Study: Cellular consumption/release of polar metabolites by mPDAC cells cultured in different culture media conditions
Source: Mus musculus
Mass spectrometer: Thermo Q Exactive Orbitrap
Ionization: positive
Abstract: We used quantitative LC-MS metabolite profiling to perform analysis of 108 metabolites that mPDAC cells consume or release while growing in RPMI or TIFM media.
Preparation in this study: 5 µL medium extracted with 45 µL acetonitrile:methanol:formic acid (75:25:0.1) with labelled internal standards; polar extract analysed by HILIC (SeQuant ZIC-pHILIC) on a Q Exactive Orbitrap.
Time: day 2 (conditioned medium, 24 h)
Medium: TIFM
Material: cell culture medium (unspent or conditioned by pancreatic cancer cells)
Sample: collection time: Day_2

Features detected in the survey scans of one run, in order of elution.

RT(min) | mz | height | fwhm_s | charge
6.23 | 237.137 | 3.2e5 | 16 | -
6.23 | 865.300 | 1.9e5 | 11 | -
6.23 | 166.108 | 1.9e5 | 23 | -
6.23 | 433.242 | 1.6e5 | 8 | -
6.23 | 332.186 | 1.4e5 | 12 | -
6.23 | 753.828 | 1.3e5 | 6 | -
6.25 | 114.055 | 2.9e5 | 23 | -
6.25 | 344.194 | 1.4e5 | 9 | -
6.27 | 185.093 | 1.8e5 | 19 | -
6.27 | 148.061 | 1.6e5 | 14 | -
6.27 | 143.118 | 1.4e5 | 12 | -
6.27 | 85.187 | 7.3e4 | 8 | -
6.29 | 172.055 | 7.6e5 | 19 | -
6.31 | 241.155 | 5.4e5 | 230 | -
6.31 | 152.074 | 1.9e5 | 19 | -
6.33 | 204.165 | 3.7e5 | 15 | -
6.33 | 164.038 | 1.8e5 | 9 | -
6.33 | 154.045 | 1.5e5 | 9 | -
6.35 | 172.097 | 1.4e5 | 21 | -
6.35 | 83.752 | 9.1e4 | 7 | -
6.37 | 204.160 | 7.3e5 | 9 | -
6.37 | 223.157 | 2.1e5 | 26 | -
6.39 | 204.147 | 8.2e5 | 5 | -
6.39 | 105.043 | 5.5e5 | 31 | -
6.39 | 204.089 | 5.4e5 | 9 | -
6.39 | 102.092 | 4.5e5 | 18 | -
6.39 | 553.799 | 3.1e5 | 8 | -
6.39 | 213.154 | 3.0e5 | 11 | -
6.39 | 244.192 | 2.2e5 | 19 | -
6.39 | 224.263 | 2.1e5 | 6 | -
6.39 | 168.139 | 2.0e5 | 18 | -
6.39 | 395.816 | 1.8e5 | 13 | -
6.39 | 129.066 | 1.7e5 | 8 | -
6.39 | 150.225 | 1.1e5 | 9 | -
6.41 | 141.114 | 7.8e5 | 246 | -
6.41 | 145.050 | 4.9e5 | 14 | -
6.41 | 150.076 | 3.4e5 | 14 | -
6.41 | 335.014 | 3.1e5 | 9 | -
6.41 | 90.092 | 2.2e5 | 29 | -
6.41 | 103.912 | 1.7e5 | 8 | -
6.41 | 107.967 | 1.7e5 | 14 | -
6.41 | 138.030 | 1.6e5 | 7 | -
6.41 | 115.974 | 1.6e5 | 5 | -
6.41 | 74.540 | 1.2e5 | 26 | -
6.43 | 261.122 | 3.3e5 | 26 | -
6.43 | 162.113 | 2.9e5 | 14 | -
6.43 | 106.000 | 2.1e5 | 13 | -
6.43 | 98.819 | 1.6e5 | 12 | -
6.43 | 320.608 | 1.6e5 | 24 | -
6.43 | 74.213 | 1.3e5 | 14 | -
6.43 | 108.151 | 1.2e5 | 6 | -
6.45 | 144.102 | 8.5e5 | 15 | -
6.45 | 186.169 | 5.7e5 | 19 | -
6.45 | 135.067 | 5.1e5 | 12 | -
6.45 | 159.440 | 2.7e5 | 7 | -
6.45 | 237.907 | 1.9e5 | 11 | -
6.45 | 89.217 | 1.7e5 | 12 | -
6.45 | 82.646 | 1.4e5 | 8 | -
6.45 | 115.987 | 1.4e5 | 11 | -
6.47 | 204.139 | 8.4e5 | 17 | -
6.47 | 158.154 | 3.2e5 | 79 | -
6.47 | 130.050 | 1.6e5 | 8 | -
6.47 | 93.455 | 1.4e5 | 14 | -
6.49 | 127.073 | 8.7e5 | 12 | -
6.49 | 355.369 | 5.5e5 | 82 | -
6.49 | 384.580 | 2.2e5 | 12 | -
6.49 | 117.452 | 1.9e5 | 15 | -
6.51 | 678.291 | 8.2e5 | 9 | 2
6.51 | 199.181 | 7.8e5 | 28 | -
6.51 | 204.105 | 5.0e5 | 12 | -
6.51 | 100.112 | 3.9e5 | 17 | -
6.51 | 166.090 | 2.9e5 | 12 | -
6.51 | 130.087 | 2.2e5 | 8 | -
6.53 | 124.087 | 9.5e5 | 255 | -
6.53 | 85.027 | 2.6e5 | 19 | -
6.55 | 172.117 | 6.8e5 | 44 | -
6.55 | 132.117 | 5.2e5 | 10 | -
6.55 | 133.074 | 2.3e5 | 9 | -
6.57 | 141.040 | 9.4e5 | 25 | -
6.57 | 865.312 | 5.5e5 | 12 | -
6.57 | 132.110 | 4.9e5 | 6 | -
6.57 | 169.134 | 2.7e5 | 38 | -
6.59 | 138.043 | 4.9e5 | 11 | -
6.59 | 662.497 | 3.9e5 | 17 | -
6.59 | 86.032 | 2.3e5 | 10 | -
6.61 | 523.456 | 6.0e5 | 15 | -
6.61 | 343.191 | 5.6e5 | 14 | -
6.61 | 92.482 | 4.5e5 | 18 | -
6.61 | 159.552 | 4.2e5 | 12 | -
6.61 | 169.843 | 3.3e5 | 12 | -
6.61 | 159.503 | 3.0e5 | 15 | -
6.63 | 133.099 | 9.5e5 | 14 | -
6.63 | 321.203 | 7.4e5 | 14 | -
6.63 | 288.192 | 6.3e5 | 12 | -
6.63 | 142.038 | 5.1e5 | 18 | -
6.63 | 469.814 | 4.6e5 | 18 | -
6.63 | 411.563 | 4.6e5 | 15 | -
6.63 | 257.149 | 4.4e5 | 12 | -
6.63 | 79.029 | 4.1e5 | 18 | -
6.63 | 184.731 | 4.0e5 | 27 | -
